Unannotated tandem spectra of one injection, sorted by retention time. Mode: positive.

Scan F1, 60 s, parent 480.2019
103.057/42 107.049/40 118.066/21 119.915/21 119.997/34 120.081/714 121.085/44 149.061/48 166.088/999 167.089/134 210.996/34 242.040/19 306.992/22 314.095/19 316.141/34 377.975/22 380.147/22 433.115/27

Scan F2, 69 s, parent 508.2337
93.073/95 120.081/982 121.084/144 122.090/64 138.072/63 144.068/80 163.076/152 166.087/999 167.089/69 177.030/61 200.926/73 319.818/86 321.112/73 325.012/61 348.006/63 375.208/66 391.100/61 407.005/64

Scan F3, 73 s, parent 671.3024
84.043/280 126.057/565 138.053/206 144.068/255 168.068/366 186.077/873 189.086/184 204.052/154 204.089/999 283.995/154 306.164/387 365.134/123 366.143/565 367.149/194 406.875/129 509.239/240 566.536/129 643.055/129

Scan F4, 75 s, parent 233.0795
84.958/497 85.962/59 86.098/92 100.968/92 114.058/59 118.979/68 122.974/71 125.987/142 128.985/56 129.070/62 132.103/132 143.996/70 189.110/56 190.966/126 193.001/56 208.973/75 215.014/65 233.079/999

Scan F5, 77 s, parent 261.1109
83.063/208 84.044/233 84.062/147 88.021/150 112.991/200 131.007/154 132.104/136 141.958/136 143.085/158 147.117/165 161.012/229 169.076/143 187.006/136 197.127/283 207.018/143 220.062/143 242.152/265 261.109/999

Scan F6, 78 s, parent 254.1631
88.952/107 95.047/113 98.976/110 105.035/113 122.066/113 125.071/151 130.051/104 152.981/151 163.075/358 165.008/119 167.118/270 174.983/82 195.115/999 196.940/126 235.051/101 237.133/82 239.132/88 254.162/496

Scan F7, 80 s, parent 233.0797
84.959/407 110.977/65 112.080/64 118.087/68 125.985/75 132.104/89 155.112/61 162.974/148 178.982/62 186.951/57 190.996/56 199.019/71 208.963/73 209.075/59 211.016/62 214.124/61 231.157/70 233.082/999

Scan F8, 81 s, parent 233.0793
84.960/97 86.094/74 116.012/78 116.075/83 132.104/81 134.969/79 144.958/152 147.000/65 150.109/74 157.976/111 173.011/65 174.991/129 176.039/71 180.977/127 192.999/67 215.026/76 215.149/236 233.079/999

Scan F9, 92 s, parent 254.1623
98.061/107 100.991/99 105.033/192 122.102/49 125.071/338 127.966/52 143.051/62 154.078/46 163.078/87 165.097/48 167.121/268 174.053/56 194.127/92 195.116/647 195.154/48 209.137/48 252.024/76 254.164/999

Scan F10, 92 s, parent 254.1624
91.054/59 98.060/92 105.034/70 110.075/51 125.069/278 136.955/55 139.036/52 144.970/83 163.073/188 167.118/142 193.085/58 195.116/703 196.114/133 206.110/63 214.933/64 227.031/69 237.139/51 254.164/999

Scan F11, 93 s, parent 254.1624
83.092/70 98.064/108 105.032/153 121.060/75 142.977/105 161.919/68 163.075/244 167.121/186 174.025/70 193.103/78 195.115/961 196.121/98 206.005/83 217.190/103 219.133/80 237.135/118 239.127/78 254.165/999

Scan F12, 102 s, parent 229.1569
84.959/286 93.070/51 99.059/51 100.933/50 105.034/523 106.035/48 109.031/75 123.047/75 126.920/58 126.941/50 131.976/51 143.043/75 149.061/999 150.068/128 160.991/58 164.986/53 167.021/56 183.150/79

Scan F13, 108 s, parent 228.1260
84.958/66 90.026/84 105.033/421 118.919/98 127.076/152 136.937/70 138.960/62 141.953/60 149.060/999 150.064/197 153.017/70 175.109/72 179.004/66 181.053/72 182.101/64 197.012/86 210.035/64 211.100/86

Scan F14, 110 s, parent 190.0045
84.960/999 85.965/144 87.115/84 102.972/282 105.002/111 105.035/111 105.965/105 120.982/99 129.980/87 131.039/114 144.100/105 145.017/87 155.107/144 157.073/138 162.959/252 162.988/162 173.017/123 181.033/99

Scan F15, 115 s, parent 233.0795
84.960/213 85.029/191 108.074/34 129.109/42 144.978/44 162.972/46 163.073/33 165.008/73 173.081/106 176.987/43 183.023/61 190.972/36 211.015/44 214.144/63 215.030/43 215.070/39 216.164/36 233.081/999

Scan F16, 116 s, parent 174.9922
84.959/999 98.009/110 100.990/150 115.031/99 120.955/116 126.942/116 128.985/92 130.063/72 139.001/127 139.034/96 146.989/92 147.052/120 149.013/202 153.007/103 157.025/171 159.104/75 164.907/51 165.006/68

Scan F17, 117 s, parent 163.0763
77.035/38 84.960/999 95.053/46 97.992/33 99.081/33 102.971/133 105.034/705 106.939/35 107.050/56 117.058/49 119.897/29 130.996/39 132.027/46 135.034/48 140.986/23 144.961/32 145.017/215 163.078/686

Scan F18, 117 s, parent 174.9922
84.938/163 84.961/999 86.954/151 88.947/128 95.084/147 98.974/190 99.074/105 100.993/349 105.032/166 114.981/124 123.081/124 127.076/105 128.022/201 128.984/306 146.969/135 146.996/356 149.012/143 167.019/124

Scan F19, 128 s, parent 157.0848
80.992/133 83.049/148 84.961/156 95.082/122 96.094/171 96.995/148 115.956/72 120.998/103 121.067/148 125.004/144 126.045/140 134.050/152 135.945/110 139.079/91 149.982/140 152.070/99 157.087/999

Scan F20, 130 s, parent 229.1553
77.037/59 84.961/74 105.034/970 107.000/82 107.083/72 125.986/57 128.079/57 140.960/61 149.014/67 149.061/999 157.079/69 160.993/92 169.005/76 179.003/130 193.008/63 197.014/65 210.165/93 229.156/193

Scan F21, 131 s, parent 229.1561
85.029/49 87.043/71 101.020/49 105.034/378 106.041/51 132.980/57 149.060/999 150.050/51 151.066/52 155.000/64 161.012/44 165.094/71 169.120/44 174.012/86 175.963/78 180.078/76 208.979/67 211.049/49

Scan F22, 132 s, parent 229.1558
77.037/125 84.957/80 95.051/54 105.034/240 125.989/62 140.987/53 141.980/46 143.951/45 149.062/999 150.064/95 161.969/56 162.963/54 164.988/54 167.075/46 170.097/62 171.026/64 185.030/66 197.016/60

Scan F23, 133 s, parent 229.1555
84.960/295 90.947/62 97.969/71 105.032/407 122.069/66 128.089/77 142.967/74 149.061/999 150.064/61 162.968/56 163.963/56 165.140/72 167.069/56 168.908/56 179.933/62 183.001/56 184.121/72 213.073/66

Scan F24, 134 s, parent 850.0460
156.983/93 198.911/121 228.910/132 232.041/101 236.966/180 246.919/109 253.850/95 360.921/95 403.842/146 596.259/121 628.840/101 645.979/112 675.980/154 807.715/115 807.893/138 808.005/999 809.027/138 850.041/314

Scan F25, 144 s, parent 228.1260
82.043/98 86.095/173 105.031/137 109.029/90 116.065/93 125.989/100 149.060/999 149.098/78 150.057/105 163.118/125 165.993/110 177.014/107 184.073/85 186.074/132 186.954/85 187.024/83 201.029/127 216.967/103

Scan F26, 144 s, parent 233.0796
86.098/82 87.098/52 105.034/120 113.962/27 125.985/40 143.010/33 143.999/74 144.104/27 144.959/37 157.994/37 162.971/55 163.028/33 163.075/41 178.999/34 186.166/37 197.061/30 209.058/31 233.080/999

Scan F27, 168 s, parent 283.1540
80.049/25 82.065/14 98.059/25 99.045/13 126.054/64 128.071/33 142.088/25 144.065/239 152.072/11 154.050/61 165.076/11 172.062/999 229.120/13 240.161/82 261.024/10 265.143/37 281.136/21 283.154/123

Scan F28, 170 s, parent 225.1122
85.029/600 91.056/338 99.044/423 105.034/516 109.080/544 109.100/306 111.082/330 119.085/467 121.064/427 121.100/544 124.113/387 127.112/407 165.089/395 189.099/318 191.146/471 207.151/677 209.158/685 225.110/999

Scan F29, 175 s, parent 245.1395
81.070/71 83.084/100 97.101/205 107.084/77 109.102/44 121.065/33 125.097/554 126.100/36 143.109/56 153.093/68 167.107/34 171.102/354 189.114/495 190.119/37 208.106/34 211.136/48 227.129/212 245.141/999

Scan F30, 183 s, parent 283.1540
81.070/133 84.081/89 93.071/91 107.049/174 123.082/95 125.095/115 136.092/85 145.102/139 161.135/89 167.107/94 167.133/103 175.110/91 177.095/132 205.088/120 245.158/100 268.966/86 281.226/117 283.154/999

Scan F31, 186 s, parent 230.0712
77.038/85 100.988/47 105.033/999 106.037/201 117.001/43 149.060/312 150.064/467 151.067/51 160.990/203 163.030/112 179.003/246 181.038/62 197.014/282 198.020/43 207.056/109 215.024/187 225.067/49 230.071/209

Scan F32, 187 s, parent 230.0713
77.038/65 78.041/62 105.033/999 106.037/166 109.055/61 149.061/450 150.062/826 160.988/120 161.995/97 163.028/96 179.004/87 181.038/84 197.013/166 207.058/128 212.145/62 215.023/159 221.104/60 230.072/405

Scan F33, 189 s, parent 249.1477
81.070/77 93.071/70 103.057/70 110.075/88 121.101/74 131.088/79 134.051/93 135.118/76 136.081/81 158.094/91 173.135/76 191.151/76 225.059/148 228.094/79 230.125/74 239.265/72 242.090/79 249.150/999

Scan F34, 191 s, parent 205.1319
101.061/62 111.981/52 116.057/60 125.062/85 138.027/53 143.994/102 149.100/73 162.963/62 163.119/84 164.123/53 167.079/57 173.059/137 174.065/57 178.123/397 189.025/69 190.063/105 203.028/66 205.134/999

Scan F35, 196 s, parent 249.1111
95.087/34 97.066/59 98.981/32 131.089/36 137.055/36 142.081/36 149.026/35 149.104/52 151.039/31 167.074/32 168.032/39 172.074/32 175.076/54 181.081/33 214.101/54 231.139/41 247.072/32 249.113/999

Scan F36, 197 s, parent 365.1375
95.083/163 99.044/127 120.080/112 123.046/130 137.063/91 151.068/88 155.103/115 215.137/94 225.105/107 248.145/91 249.155/122 267.156/167 347.186/98 349.193/111 363.179/253 363.215/142 363.273/153 365.139/999

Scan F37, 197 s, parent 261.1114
85.028/171 128.072/148 128.079/151 149.094/138 150.969/128 158.004/128 163.111/138 167.026/135 170.126/174 176.075/131 185.011/125 190.121/158 193.057/191 200.037/145 203.056/125 224.994/145 232.090/135 261.112/999

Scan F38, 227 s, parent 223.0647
93.069/166 107.085/184 119.000/216 160.994/193 169.041/184 178.968/161 182.872/180 183.067/285 184.092/193 191.002/465 195.005/175 195.092/180 196.980/170 200.963/175 207.032/948 209.017/525 220.030/161 223.067/999

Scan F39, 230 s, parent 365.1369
85.025/66 85.109/53 93.070/75 95.085/80 125.100/58 132.084/58 134.984/124 152.995/68 163.045/49 180.991/82 181.152/51 183.137/51 196.078/49 202.856/52 244.110/52 248.182/66 331.176/50 365.140/999

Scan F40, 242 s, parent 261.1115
89.021/57 99.047/45 99.082/45 105.034/52 131.037/47 145.090/51 146.049/45 149.140/47 176.030/50 189.010/50 199.028/47 199.139/49 201.151/59 241.118/102 244.139/49 248.117/50 252.098/51 261.110/999

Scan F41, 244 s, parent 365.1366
92.058/48 100.085/45 105.033/87 123.044/68 131.084/65 137.096/60 147.116/70 149.082/51 158.125/52 169.087/56 174.126/42 180.145/52 217.197/66 263.088/46 333.160/43 346.240/56 363.218/52 365.140/999

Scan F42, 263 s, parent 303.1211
102.036/102 121.103/169 128.052/99 132.031/115 132.098/109 143.080/140 148.090/112 159.036/109 161.015/153 230.995/172 237.184/153 263.082/99 267.195/112 272.107/99 274.117/118 276.196/109 283.172/134 303.122/999

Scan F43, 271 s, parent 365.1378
101.021/47 107.085/59 125.092/65 137.071/59 149.011/49 180.987/52 189.110/49 189.170/50 191.150/58 209.131/48 235.080/48 249.153/78 257.105/56 264.225/55 293.114/52 363.255/67 363.298/78 365.140/999

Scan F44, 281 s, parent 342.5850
77.038/98 105.034/999 106.037/111 132.974/35 149.060/628 150.062/57 150.983/62 163.076/67 194.976/27 212.984/34 239.000/57 263.021/27 265.018/106 267.014/25 283.029/299 284.032/32 285.028/66 287.026/26

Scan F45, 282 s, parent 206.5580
77.039/131 91.054/36 93.069/34 105.034/999 118.999/34 150.131/70 159.014/45 160.989/160 161.085/53 162.007/45 169.108/56 179.004/157 180.004/80 191.092/34 192.094/43 195.055/43 197.018/228 198.016/39

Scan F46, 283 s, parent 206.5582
77.039/110 95.011/15 96.054/16 105.034/999 106.036/95 117.004/24 119.002/29 138.127/16 147.985/18 160.991/83 165.090/15 172.112/18 179.004/56 185.082/16 195.050/86 197.013/166 198.021/18 204.061/30

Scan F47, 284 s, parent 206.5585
77.039/15 81.036/34 93.033/14 95.048/35 104.879/15 104.988/19 105.034/999 106.030/18 147.117/31 160.992/58 168.998/16 178.998/68 182.983/28 188.090/19 195.008/18 195.047/77 197.013/126 204.056/25

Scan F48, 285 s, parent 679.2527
91.054/43 205.119/69 223.134/43 246.118/43 263.242/63 267.056/50 337.105/762 338.111/101 363.223/89 365.139/999 366.142/166 371.080/57 451.048/52 619.225/147 620.234/79 637.210/62 676.445/55 677.380/106

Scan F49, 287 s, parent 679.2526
119.087/50 134.100/46 135.085/41 155.108/41 160.992/61 163.077/91 163.114/41 203.145/43 223.137/80 337.055/41 337.104/543 338.111/47 365.136/999 366.137/181 371.074/69 619.219/83 676.401/54 677.359/80

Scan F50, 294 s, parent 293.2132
83.084/63 91.046/40 95.051/109 95.087/45 97.067/67 99.081/53 135.120/53 151.112/400 152.115/171 159.114/61 177.132/93 181.087/69 223.138/42 275.167/56 275.204/71 291.156/45 291.195/61 293.215/999

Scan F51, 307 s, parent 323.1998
77.005/16 81.071/31 98.987/18 109.005/150 136.971/20 137.001/999 139.003/24 154.993/18 155.014/84 191.146/21 193.060/75 194.068/28 211.075/355 212.081/40 217.160/17 267.140/125 281.171/19 317.234/16

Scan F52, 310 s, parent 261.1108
108.088/85 144.061/60 165.075/54 172.998/103 173.019/56 176.948/60 187.004/95 200.071/58 201.061/45 207.057/68 217.114/78 261.113/999

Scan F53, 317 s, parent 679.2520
123.044/12 133.086/12 133.103/11 177.115/17 223.134/10 335.220/23 337.107/999 338.109/119 339.110/40 365.138/650 365.256/12 366.141/128 379.249/10 381.210/13 397.717/13 675.430/14 677.393/16

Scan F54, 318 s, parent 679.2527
89.059/77 155.099/42 169.085/59 177.112/57 184.066/46 197.146/52 221.140/61 223.127/48 317.169/46 337.107/999 338.113/254 365.044/46 365.139/739 366.143/100 676.401/85 676.911/60 677.411/53 677.473/44

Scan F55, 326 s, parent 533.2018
105.034/366 106.037/39 149.061/29 160.991/84 163.077/317 164.082/34 179.003/70 197.013/88 215.023/42 301.111/239 302.115/21 362.129/999 363.134/126 364.127/25 399.115/58 503.139/136 504.141/37 521.152/54

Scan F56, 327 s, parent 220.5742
77.038/212 95.049/52 105.033/999 106.036/102 117.061/41 145.066/44 145.101/41 149.130/47 149.989/53 160.995/206 163.031/49 163.075/72 179.004/280 180.006/64 197.012/250 198.015/87 209.025/81 215.026/174

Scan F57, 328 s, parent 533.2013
105.034/342 106.037/23 149.060/20 160.992/89 163.077/244 164.080/19 179.003/83 197.012/73 215.023/60 301.110/190 362.129/999 363.133/123 364.124/18 381.106/29 399.113/46 503.139/105 504.143/35 521.150/60

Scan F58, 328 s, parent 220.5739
77.039/183 93.020/47 105.033/999 106.038/39 128.962/55 131.000/56 150.992/54 160.988/238 161.994/78 163.075/195 164.110/51 178.998/76 189.046/40 191.061/45 194.018/40 197.013/228 215.021/203 219.014/64

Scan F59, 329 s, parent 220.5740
77.038/92 88.975/55 105.035/999 106.038/59 112.992/88 117.005/53 122.099/47 128.965/81 134.990/58 150.986/90 160.993/219 163.078/90 176.015/61 179.004/247 197.012/311 200.063/95 209.031/71 215.025/260

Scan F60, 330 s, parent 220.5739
97.067/62 105.034/999 105.067/59 106.037/121 107.084/59 117.004/93 126.980/60 148.054/75 150.987/118 159.945/59 160.992/92 163.076/260 165.979/69 179.000/209 187.117/74 197.012/108 209.071/180 215.023/356

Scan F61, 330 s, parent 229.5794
77.040/48 95.051/49 105.034/999 106.036/49 115.964/57 117.004/135 137.964/59 149.008/70 160.991/263 163.047/44 163.072/57 164.153/49 175.007/62 179.000/159 197.013/413 209.067/270 215.023/231 216.026/47

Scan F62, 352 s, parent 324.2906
81.070/786 95.085/509 97.066/146 107.084/149 109.101/333 111.117/166 121.103/166 133.102/145 135.117/238 163.151/202 245.228/217 247.243/288 263.237/164 265.255/270 283.266/228 306.281/225 307.265/237 324.293/999

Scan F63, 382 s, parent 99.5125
79.000/429 81.068/187 84.000/278 84.947/141 87.004/228 88.004/890 96.010/329 97.011/999 98.000/310

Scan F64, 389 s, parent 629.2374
86.066/34 89.059/40 133.085/36 139.075/46 164.090/35 185.068/37 261.113/112 262.051/34 279.036/35 296.191/35 318.181/37 383.684/35 393.353/36 471.335/34 611.446/44 611.483/58 627.416/62 629.238/999

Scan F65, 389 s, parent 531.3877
80.947/64 95.087/81 96.049/66 147.122/82 153.097/64 164.113/73 164.131/70 172.106/84 191.180/75 192.896/66 227.062/84 236.994/75 238.947/84 312.216/90 321.136/73 337.113/82 529.359/77 531.383/999

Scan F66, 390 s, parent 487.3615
80.947/49 111.048/47 113.099/77 123.084/100 132.080/53 133.099/46 139.022/47 162.107/57 181.032/56 203.090/47 239.114/47 305.686/59 467.271/46 475.827/52 484.398/59 484.809/52 485.118/284 487.363/999

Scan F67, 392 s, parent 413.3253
91.053/70 95.086/116 110.064/63 111.121/63 128.117/66 137.061/61 158.998/59 215.177/59 237.113/72 313.283/117 331.307/76 366.415/59 382.183/58 395.358/56 406.272/61 411.221/116 411.325/84 413.327/999

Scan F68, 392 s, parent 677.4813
86.058/53 95.089/53 163.081/91 163.115/65 171.122/58 234.156/58 251.210/53 315.099/59 337.107/193 338.109/156 361.276/60 365.141/428 366.138/139 505.358/64 543.215/56 564.869/70 675.451/88 677.480/999

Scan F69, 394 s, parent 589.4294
83.086/39 93.071/34 99.042/46 126.065/42 127.111/36 151.108/36 161.085/40 166.989/37 179.069/34 204.031/35 245.071/44 262.212/38 337.122/45 380.207/48 532.838/40 586.370/63 587.388/55 589.430/999

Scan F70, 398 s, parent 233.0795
82.970/148 119.067/105 131.000/71 139.007/105 140.876/99 151.032/87 155.068/93 199.108/152 233.081/999

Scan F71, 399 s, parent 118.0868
75.936/69 76.932/166 94.945/142 110.986/62 115.965/46 118.089/999

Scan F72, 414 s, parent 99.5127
78.895/129 84.991/122 88.005/567 97.009/999 98.006/475

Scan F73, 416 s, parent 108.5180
87.005/999 88.002/409 97.011/759 103.018/285 106.016/889 107.014/240

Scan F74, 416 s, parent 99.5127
83.995/107 85.021/107 88.005/640 88.049/145 93.001/86 97.009/999 97.058/56 97.079/48 97.953/94

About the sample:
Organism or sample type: Homo sapiens
MS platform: maXis
Study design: Longitudinal fecal metabolomics of human infant stool samples collected at about months of age. The design is observational, with sample groups such as delivery mode (C-section or vaginal) and recent antibiotic use.
Run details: extract: 90% EtOH; clinical group: born by C-section; treatment: antibiotic use within <1 week; material: stool
Project: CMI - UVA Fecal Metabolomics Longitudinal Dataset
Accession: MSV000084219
